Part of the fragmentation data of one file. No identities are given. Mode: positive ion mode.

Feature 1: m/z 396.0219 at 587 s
160.0606 (rel. 3);
161.0639 (rel. 4);
203.0767 (rel. 1);
204.0246 (rel. 8);
204.0871 (rel. 2);
205.0278 (rel. 8);
205.0904 (rel. 6);
222.0914 (rel. 1);
234.0542 (rel. 1);
248.0695 (rel. 4);
279.0565 (rel. 2);
280.0596 (rel. 6);
296.1506 (rel. 2);
338.0649 (rel. 100)

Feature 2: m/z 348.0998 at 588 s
159.0279 (rel. 13);
173.0435 (rel. 100);
305.0852 (rel. 17)

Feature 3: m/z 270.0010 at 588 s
83.0020 (rel. 3);
142.9480 (rel. 6);
156.0088 (rel. 71);
200.0350 (rel. 8);
244.8964 (rel. 7);
245.0562 (rel. 100);
245.1607 (rel. 15)

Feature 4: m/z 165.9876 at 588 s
86.0599 (rel. 4);
98.0599 (rel. 27);
98.0963 (rel. 19);
124.0755 (rel. 5);
142.0861 (rel. 43);
160.0966 (rel. 100)

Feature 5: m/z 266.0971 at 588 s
167.1200 (rel. 2);
198.0523 (rel. 14);
225.0631 (rel. 29);
243.0735 (rel. 100);
243.1404 (rel. 1)

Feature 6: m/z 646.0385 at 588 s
221.0508 (rel. 14);
247.0661 (rel. 2);
291.0566 (rel. 1);
319.0508 (rel. 1);
361.1451 (rel. 2);
362.0933 (rel. 2);
396.9911 (rel. 5);
405.1351 (rel. 3);
437.1254 (rel. 5);
451.1411 (rel. 2);
477.1197 (rel. 2);
495.1310 (rel. 100)

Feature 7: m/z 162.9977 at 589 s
158.0600 (rel. 2);
158.1174 (rel. 100)

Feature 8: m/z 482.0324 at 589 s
77.9547 (rel. 1);
290.9931 (rel. 88);
320.9675 (rel. 9);
334.9829 (rel. 100);
352.9935 (rel. 5);
376.0102 (rel. 4);
380.9884 (rel. 42)

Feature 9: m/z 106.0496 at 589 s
104.0705 (rel. 14);
104.1068 (rel. 100)

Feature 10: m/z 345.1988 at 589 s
123.0527 (rel. 7);
127.0387 (rel. 2);
151.0475 (rel. 3);
152.0316 (rel. 4);
169.0582 (rel. 5);
258.0729 (rel. 3);
286.0680 (rel. 17);
303.0943 (rel. 100);
303.1988 (rel. 2)

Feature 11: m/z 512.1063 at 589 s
96.0642 (rel. 2);
114.0660 (rel. 36);
138.1725 (rel. 2);
151.0613 (rel. 100);
213.0265 (rel. 2);
294.0993 (rel. 2);
301.0546 (rel. 16);
319.0657 (rel. 7);
374.8862 (rel. 2)

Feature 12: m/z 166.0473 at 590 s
97.1011 (rel. 2);
114.1276 (rel. 100);
160.0755 (rel. 2);
160.1330 (rel. 9)

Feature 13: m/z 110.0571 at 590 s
79.0542 (rel. 2);
95.0490 (rel. 5);
103.0541 (rel. 2);
105.0335 (rel. 2);
105.0697 (rel. 10);
105.1102 (rel. 100);
106.9808 (rel. 1)

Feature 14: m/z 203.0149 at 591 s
120.0033 (rel. 3);
147.0029 (rel. 1);
150.0139 (rel. 11);
173.0299 (rel. 12);
190.9929 (rel. 31);
191.0405 (rel. 100);
191.0764 (rel. 13);
191.1182 (rel. 2)

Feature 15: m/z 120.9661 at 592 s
91.0543 (rel. 17);
117.0574 (rel. 3);
118.0652 (rel. 100);
118.0863 (rel. 38)

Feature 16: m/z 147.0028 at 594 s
77.9168 (rel. 3);
91.9682 (rel. 3);
99.0804 (rel. 17);
110.8718 (rel. 3);
142.0862 (rel. 5);
142.1227 (rel. 100);
142.8786 (rel. 3)

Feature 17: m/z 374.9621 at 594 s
83.0856 (rel. 4);
85.0285 (rel. 75);
144.1020 (rel. 3);
149.1326 (rel. 5);
167.1431 (rel. 6);
185.1540 (rel. 1);
210.0502 (rel. 3);
269.1745 (rel. 30);
328.2479 (rel. 100)

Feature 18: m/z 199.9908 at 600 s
84.0807 (rel. 100);
86.0963 (rel. 4);
114.0912 (rel. 4);
130.0861 (rel. 82);
143.1177 (rel. 50);
171.1493 (rel. 4);
185.1679 (rel. 3);
187.8272 (rel. 3);
188.1391 (rel. 49);
188.1761 (rel. 5)

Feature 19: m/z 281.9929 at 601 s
90.0549 (rel. 4);
125.0708 (rel. 2);
140.0975 (rel. 6);
168.0924 (rel. 8);
211.1348 (rel. 2);
239.1291 (rel. 2);
257.0738 (rel. 100);
257.1396 (rel. 16)

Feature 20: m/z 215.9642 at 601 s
100.0755 (rel. 45);
104.9922 (rel. 3);
120.9661 (rel. 100);
125.1072 (rel. 3);
126.0913 (rel. 5);
143.1178 (rel. 2);
185.1287 (rel. 3);
186.1124 (rel. 2);
203.1388 (rel. 41)

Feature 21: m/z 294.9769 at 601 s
141.0337 (rel. 100);
273.1255 (rel. 1)

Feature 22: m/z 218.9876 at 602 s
76.0757 (rel. 3);
84.0808 (rel. 100);
116.0705 (rel. 3);
122.9643 (rel. 2);
130.0863 (rel. 72);
142.1226 (rel. 7);
146.8795 (rel. 2);
160.1332 (rel. 4);
164.0344 (rel. 2);
187.1446 (rel. 2);
205.0608 (rel. 59);
205.1546 (rel. 30)

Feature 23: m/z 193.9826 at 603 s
113.1072 (rel. 12);
119.0491 (rel. 9);
121.0565 (rel. 7);
123.0440 (rel. 8);
124.0474 (rel. 10);
125.0483 (rel. 14);
125.0509 (rel. 4);
136.0757 (rel. 79);
137.0789 (rel. 19);
138.0820 (rel. 55);
147.0439 (rel. 6);
149.0500 (rel. 14);
166.0579 (rel. 5);
167.0592 (rel. 100);
184.0728 (rel. 3);
184.0859 (rel. 18);
184.1080 (rel. 5);
184.1809 (rel. 7)

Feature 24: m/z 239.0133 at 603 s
80.9479 (rel. 4);
82.9449 (rel. 1);
121.0811 (rel. 6);
164.9301 (rel. 100);
165.1203 (rel. 8);
165.1267 (rel. 1);
223.1157 (rel. 3);
223.1614 (rel. 2)

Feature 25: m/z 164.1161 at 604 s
114.0913 (rel. 3);
119.0490 (rel. 3);
142.0865 (rel. 1);
160.0343 (rel. 100);
160.0966 (rel. 58);
160.1331 (rel. 5)

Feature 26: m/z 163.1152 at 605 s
98.0963 (rel. 6);
113.0901 (rel. 14);
115.1227 (rel. 2);
116.1068 (rel. 11);
117.0737 (rel. 7);
138.9931 (rel. 1);
142.1228 (rel. 2);
159.0893 (rel. 16);
159.0956 (rel. 100);
159.1491 (rel. 7)

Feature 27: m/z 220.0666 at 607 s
106.0240 (rel. 12);
148.9352 (rel. 14);
164.9302 (rel. 12);
207.9723 (rel. 100);
208.1332 (rel. 3)

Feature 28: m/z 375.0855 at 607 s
217.0661 (rel. 2);
229.0665 (rel. 2);
241.1025 (rel. 3);
243.0817 (rel. 2);
255.0457 (rel. 18);
257.0735 (rel. 1);
257.0971 (rel. 1);
267.0819 (rel. 6);
269.0612 (rel. 11);
273.0562 (rel. 6);
285.0925 (rel. 5);
287.0709 (rel. 2);
296.0717 (rel. 2);
301.0870 (rel. 3);
303.1030 (rel. 5);
311.0716 (rel. 4);
329.0814 (rel. 100)

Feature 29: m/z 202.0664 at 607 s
84.0808 (rel. 45);
130.0864 (rel. 91);
144.1384 (rel. 2);
189.1599 (rel. 100)

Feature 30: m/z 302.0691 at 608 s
104.9924 (rel. 100);
119.0081 (rel. 60);
201.0439 (rel. 1)

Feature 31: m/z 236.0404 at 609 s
99.8740 (rel. 1);
106.0100 (rel. 1);
115.9944 (rel. 1);
130.0496 (rel. 2);
147.1127 (rel. 9);
174.0217 (rel. 8);
174.0759 (rel. 19);
219.0795 (rel. 7);
219.0977 (rel. 1);
219.1336 (rel. 100);
223.0985 (rel. 1)

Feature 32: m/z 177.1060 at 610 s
96.0680 (rel. 6);
125.0708 (rel. 11);
130.0861 (rel. 5);
171.0762 (rel. 100);
171.1123 (rel. 1);
171.1488 (rel. 2)

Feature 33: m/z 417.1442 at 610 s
165.9788 (rel. 2);
183.9896 (rel. 2);
186.0051 (rel. 1);
239.0678 (rel. 3);
265.0469 (rel. 5);
267.0264 (rel. 2);
269.0417 (rel. 1);
281.0417 (rel. 2);
283.0575 (rel. 2);
291.0258 (rel. 2);
293.0052 (rel. 2);
309.0367 (rel. 17);
311.0157 (rel. 1);
325.0311 (rel. 1);
327.0472 (rel. 5);
332.0526 (rel. 1);
353.0264 (rel. 100);
371.0371 (rel. 10)

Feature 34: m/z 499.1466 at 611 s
203.0524 (rel. 3);
228.0524 (rel. 6);
270.0624 (rel. 6);
270.0750 (rel. 1);
312.0728 (rel. 2);
313.0689 (rel. 2);
330.0833 (rel. 4);
331.0797 (rel. 13);
345.9818 (rel. 1);
372.0932 (rel. 5);
390.1039 (rel. 100)

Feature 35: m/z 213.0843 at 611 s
104.9924 (rel. 2);
120.9663 (rel. 100);
202.9337 (rel. 8)

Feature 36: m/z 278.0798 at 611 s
78.9589 (rel. 3);
89.0008 (rel. 2);
136.0483 (rel. 100);
137.0454 (rel. 22);
137.0517 (rel. 82);
247.8439 (rel. 1);
250.0117 (rel. 3);
250.0513 (rel. 2);
250.0637 (rel. 3);
250.0999 (rel. 2)

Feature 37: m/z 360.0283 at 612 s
182.0423 (rel. 1);
225.0482 (rel. 1);
256.0904 (rel. 3);
314.0955 (rel. 100)

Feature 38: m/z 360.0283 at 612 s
137.8410 (rel. 9);
296.1601 (rel. 14);
314.1106 (rel. 100);
314.1707 (rel. 16)

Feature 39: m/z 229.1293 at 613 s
83.0215 (rel. 1);
153.0271 (rel. 6);
213.0596 (rel. 4);
213.0988 (rel. 18);
213.1134 (rel. 100)

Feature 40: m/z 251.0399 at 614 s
115.9911 (rel. 9);
129.7319 (rel. 8);
150.3854 (rel. 8);
152.1427 (rel. 8);
233.0296 (rel. 100);
234.3005 (rel. 10)

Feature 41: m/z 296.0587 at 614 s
79.4207 (rel. 1);
82.5608 (rel. 1);
86.2170 (rel. 1);
95.8070 (rel. 1);
129.3259 (rel. 1);
156.9511 (rel. 1);
159.5405 (rel. 1);
163.0614 (rel. 100);
169.2342 (rel. 1);
186.8073 (rel. 1);
189.4782 (rel. 1);
189.6331 (rel. 1)

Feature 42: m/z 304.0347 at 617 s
82.0723 (rel. 6);
137.0686 (rel. 95);
138.0525 (rel. 21);
152.0316 (rel. 25);
155.0789 (rel. 68);
185.9900 (rel. 11);
207.0334 (rel. 5);
248.0998 (rel. 8);
249.0851 (rel. 6);
266.1105 (rel. 56);
267.0946 (rel. 6);
284.1215 (rel. 100);
284.3307 (rel. 7)

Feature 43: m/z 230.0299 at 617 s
196.0774 (rel. 1);
214.0062 (rel. 100);
214.0562 (rel. 31);
214.0888 (rel. 2)

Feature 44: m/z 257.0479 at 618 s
99.9282 (rel. 4);
102.0550 (rel. 15);
139.9126 (rel. 4);
160.0604 (rel. 6);
169.8649 (rel. 3);
220.8948 (rel. 3);
235.0567 (rel. 100);
235.0925 (rel. 5);
238.0330 (rel. 3)

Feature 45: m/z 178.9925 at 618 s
144.0847 (rel. 1);
172.0717 (rel. 1);
172.0796 (rel. 1);
172.1329 (rel. 100)

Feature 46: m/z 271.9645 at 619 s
115.0417 (rel. 100);
136.0757 (rel. 1)

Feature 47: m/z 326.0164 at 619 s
120.0809 (rel. 8);
166.0863 (rel. 6);
169.9859 (rel. 100);
278.1032 (rel. 1);
295.1670 (rel. 1)

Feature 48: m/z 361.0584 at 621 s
182.0425 (rel. 4);
257.0742 (rel. 3);
315.0796 (rel. 100)

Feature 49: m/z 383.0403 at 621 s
136.9400 (rel. 100);
138.9381 (rel. 96)

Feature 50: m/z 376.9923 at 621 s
181.0645 (rel. 3);
199.0750 (rel. 7);
201.0544 (rel. 3);
217.0856 (rel. 4);
225.0542 (rel. 33);
243.0646 (rel. 50);
245.0439 (rel. 4);
251.0331 (rel. 4);
261.0750 (rel. 17);
266.0806 (rel. 3);
269.0436 (rel. 27);
287.0541 (rel. 100);
289.0335 (rel. 2);
305.0647 (rel. 51);
310.0699 (rel. 4);
328.0804 (rel. 4);
331.0438 (rel. 42);
349.0544 (rel. 4)

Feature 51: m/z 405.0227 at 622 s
203.0526 (rel. 8);
349.1096 (rel. 100)

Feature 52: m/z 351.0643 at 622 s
284.0244 (rel. 4);
307.0257 (rel. 100);
307.1666 (rel. 3)

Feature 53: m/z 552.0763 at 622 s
90.9766 (rel. 6);
104.9922 (rel. 66);
172.9796 (rel. 22);
186.9952 (rel. 100);
254.9823 (rel. 8);
268.9979 (rel. 10);
422.2820 (rel. 1)

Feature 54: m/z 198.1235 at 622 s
104.9922 (rel. 100)

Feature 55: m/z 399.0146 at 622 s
125.0207 (rel. 96);
143.0313 (rel. 3);
166.0472 (rel. 2);
184.0942 (rel. 100)

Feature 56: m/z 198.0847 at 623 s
126.0912 (rel. 3);
168.1017 (rel. 7);
186.1123 (rel. 100)

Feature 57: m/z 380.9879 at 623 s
169.9861 (rel. 6);
185.9599 (rel. 100);
332.9562 (rel. 2)

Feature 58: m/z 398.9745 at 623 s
201.0544 (rel. 11);
213.0904 (rel. 9);
219.0653 (rel. 11);
239.0695 (rel. 21);
245.0439 (rel. 26);
257.0802 (rel. 54);
263.0543 (rel. 9);
271.0230 (rel. 19);
275.0906 (rel. 31);
280.0959 (rel. 7);
283.0592 (rel. 18);
289.0338 (rel. 26);
301.0698 (rel. 100);
303.0489 (rel. 7);
319.0803 (rel. 71);
324.0863 (rel. 10);
342.0968 (rel. 9);
345.0594 (rel. 70)

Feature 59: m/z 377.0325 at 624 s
85.0282 (rel. 6);
141.0338 (rel. 65);
229.7860 (rel. 3);
236.2085 (rel. 3);
239.1174 (rel. 16);
240.1010 (rel. 3);
254.0814 (rel. 4);
254.1170 (rel. 100);
272.1941 (rel. 4);
281.1280 (rel. 6);
282.1118 (rel. 28);
296.1273 (rel. 13);
299.1380 (rel. 18);
314.1375 (rel. 6);
314.2212 (rel. 4);
320.7010 (rel. 3);
331.1639 (rel. 20);
331.2660 (rel. 19)

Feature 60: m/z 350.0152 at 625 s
118.9408 (rel. 2);
165.9666 (rel. 23);
189.9778 (rel. 4);
207.9883 (rel. 100)

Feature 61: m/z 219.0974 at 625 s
133.0688 (rel. 2);
160.0603 (rel. 4);
161.0635 (rel. 8);
206.1217 (rel. 100)

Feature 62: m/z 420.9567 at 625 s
103.0752 (rel. 4);
104.0785 (rel. 1);
143.0813 (rel. 4);
160.0602 (rel. 1);
229.0816 (rel. 1);
247.0920 (rel. 17);
250.9998 (rel. 3);
265.0154 (rel. 4);
293.0099 (rel. 2);
294.9895 (rel. 23);
309.0051 (rel. 21);
311.0208 (rel. 2);
327.0157 (rel. 1);
336.9999 (rel. 2);
355.0104 (rel. 100)

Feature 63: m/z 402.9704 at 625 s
172.0367 (rel. 100);
199.0213 (rel. 4);
213.0633 (rel. 2);
348.0683 (rel. 35)

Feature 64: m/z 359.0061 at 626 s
180.0880 (rel. 100);
216.9781 (rel. 1);
312.0258 (rel. 5);
312.1292 (rel. 1);
312.3622 (rel. 4)

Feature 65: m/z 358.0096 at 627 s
85.0282 (rel. 8);
149.0956 (rel. 2);
178.9895 (rel. 91);
228.7940 (rel. 2);
311.0313 (rel. 100);
311.2035 (rel. 10)

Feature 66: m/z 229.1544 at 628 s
124.0368 (rel. 5);
138.0523 (rel. 8);
195.0739 (rel. 58);
213.0843 (rel. 100);
213.1122 (rel. 2)

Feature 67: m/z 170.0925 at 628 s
85.0283 (rel. 1);
97.0283 (rel. 7);
98.0600 (rel. 2);
115.0387 (rel. 2);
116.0704 (rel. 1);
126.0550 (rel. 2);
127.0389 (rel. 2);
138.9925 (rel. 3);
144.0653 (rel. 7);
162.0548 (rel. 20);
162.0652 (rel. 4);
162.0759 (rel. 7);
162.1122 (rel. 100)

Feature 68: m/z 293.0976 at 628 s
214.0062 (rel. 100);
214.0562 (rel. 16);
232.0162 (rel. 2);
271.9644 (rel. 10)

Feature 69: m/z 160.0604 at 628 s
112.0755 (rel. 2);
136.0392 (rel. 1);
136.1119 (rel. 1);
137.0425 (rel. 3);
137.0961 (rel. 1);
154.0498 (rel. 82);
154.0689 (rel. 91);
154.1224 (rel. 33);
155.0529 (rel. 100)

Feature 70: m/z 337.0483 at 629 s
121.1607 (rel. 2);
228.0539 (rel. 3);
239.0653 (rel. 100);
255.1122 (rel. 27);
257.0763 (rel. 15);
257.1260 (rel. 3);
261.0827 (rel. 2);
283.0549 (rel. 90);
283.1073 (rel. 3);
290.3227 (rel. 2);
301.0653 (rel. 38);
305.8446 (rel. 2)

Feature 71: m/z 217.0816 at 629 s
75.0551 (rel. 4);
82.0676 (rel. 3);
84.0806 (rel. 22);
129.1018 (rel. 7);
130.0862 (rel. 24);
157.0970 (rel. 49);
159.1124 (rel. 13);
187.1072 (rel. 8);
204.1338 (rel. 100);
204.1531 (rel. 23)

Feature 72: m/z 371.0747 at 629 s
135.9770 (rel. 2);
164.0293 (rel. 12);
180.0033 (rel. 100)

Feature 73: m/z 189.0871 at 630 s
91.0541 (rel. 2);
119.0337 (rel. 3);
119.0490 (rel. 13);
122.0962 (rel. 3);
178.0612 (rel. 2);
178.1072 (rel. 100);
178.1224 (rel. 68);
178.1587 (rel. 29)

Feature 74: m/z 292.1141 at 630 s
170.9933 (rel. 2);
186.0171 (rel. 8);
187.9964 (rel. 20);
189.0042 (rel. 11);
202.0120 (rel. 2);
202.9835 (rel. 27);
204.0277 (rel. 56);
206.0069 (rel. 14);
211.0123 (rel. 4);
212.0202 (rel. 10);
220.9939 (rel. 54);
227.0435 (rel. 12);
229.0228 (rel. 2);
230.0065 (rel. 9);
244.0097 (rel. 9);
248.0172 (rel. 100);
271.0331 (rel. 14);
289.0436 (rel. 3)
